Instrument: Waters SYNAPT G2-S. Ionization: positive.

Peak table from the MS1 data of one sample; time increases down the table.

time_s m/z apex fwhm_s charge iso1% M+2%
1389 768.235 5.5e2 8 - - -
1389 268.258 5.3e2 3 - - -
1389 332.962 5.0e2 9 - - -
1389 332.943 5.5e2 2 - - -
1389 721.494 5.1e2 16 - - -
1390 516.539 6.1e2 1 - - -
1391 614.168 5.4e2 13 - - -
1392 422.464 5.0e2 11 - - -
1395 874.255 8.6e2 13 - - -
1395 1021.291 6.8e2 10 - - -
1395 155.972 5.9e2 10 - - -
1398 488.500 6.9e2 24 - - -
1400 285.327 9.7e2 12 - - -
1400 1132.283 6.3e2 7 - - -
1400 689.184 5.8e2 16 - - -
1404 332.970 5.0e2 14 - - -
1405 366.403 5.4e2 30 - - -
1405 1059.273 5.0e2 10 1 48 -
1412 1058.263 8.0e2 7 - - -
1412 332.957 5.5e2 6 - - -
1412 280.090 7.1e2 4 - - -
1412 911.239 6.7e2 4 1 40 -
1412 215.252 5.8e2 13 - - -
1414 1057.261 9.5e2 10 - - -
1414 149.025 8.8e2 8 - - -
1414 570.588 8.3e2 7 - - -
1415 1133.295 6.4e2 4 - - -
1415 356.063 5.1e2 5 - - -
1415 332.908 5.6e2 3 - - -
1418 516.232 9.5e2 62 1 42 -
1418 332.930 5.1e2 7 - - -
1419 515.226 5.7e2 26 - - -
1419 333.007 5.6e2 7 - - -
1419 504.099 5.3e2 8 - - -
1419 440.201 5.0e2 8 - - -
1423 332.298 6.8e2 24 - - -
1425 286.304 5.0e2 20 - - -
1431 352.209 5.7e2 4 - - -
1432 341.013 6.3e2 11 - - -
1432 688.180 5.1e2 5 - - -
1432 333.049 5.2e2 9 - - -
1432 80.947 7.2e2 7 - - -
1434 873.253 1.1e3 7 1 75 88
1434 1021.280 8.9e2 7 1 92 52
1434 983.243 7.2e2 6 - - -
1441 551.625 8.2e2 4 - - -
1442 281.046 1.1e3 12 - - -
1443 983.248 9.9e2 11 - - -
1443 911.240 6.6e2 17 - - -
1443 332.975 6.3e2 3 - - -
1443 710.198 8.0e2 2 1 37 -
1443 332.373 6.3e2 7 2 45 -
1443 333.047 5.1e2 11 - - -
1444 516.236 7.5e2 12 - - -
1444 368.416 5.1e2 6 - - -
1447 873.246 8.2e2 18 1 76 -
1447 332.960 6.6e2 18 - - -
1447 286.305 5.3e2 30 - - -
1447 876.246 5.0e2 9 - - -
1449 349.324 5.0e2 9 - - -
1452 388.390 7.7e2 9 - - -
1452 211.141 5.1e2 10 - - -
1452 226.102 5.6e2 19 - - -
1453 570.446 5.1e2 5 - - -
1454 149.023 9.7e2 7 - - -
1454 460.473 6.9e2 7 - - -
1454 530.518 5.8e2 18 - - -
1455 269.093 8.4e2 11 - - -
1455 111.090 6.2e2 43 - - -
1455 837.220 6.2e2 12 - - -
1457 766.250 5.4e2 10 - - -
1463 324.730 5.2e2 63 - - -
1463 528.503 5.1e2 11 - - -
1464 332.930 5.0e2 2 - - -
1467 115.957 6.2e2 5 - - -
1467 149.024 8.6e2 39 - - -
1467 388.388 7.9e2 12 - - -
1469 710.191 9.9e2 16 1 45 -
1470 984.249 1.0e3 7 - - -
1470 340.704 5.2e2 10 - - -
1474 332.915 5.4e2 7 - - -
1474 333.037 5.1e2 7 - - -
1477 332.982 5.8e2 13 - - -
1477 710.195 7.5e2 13 - - -
1477 948.274 6.5e2 18 - - -
1481 488.502 6.0e2 19 - - -
1481 346.342 5.2e2 4 - - -
1484 286.306 7.2e2 8 - - -
1484 1130.313 9.7e2 5 - - -
1484 528.502 5.3e2 9 1 46 -
1484 762.196 8.7e2 10 - - -
1484 268.258 6.0e2 11 - - -
1487 873.249 9.7e2 6 - - -
1487 875.247 7.0e2 10 - - -
1487 332.961 5.9e2 10 - - -
1487 1021.286 5.4e2 5 - - -
1490 710.196 6.1e2 10 - - -
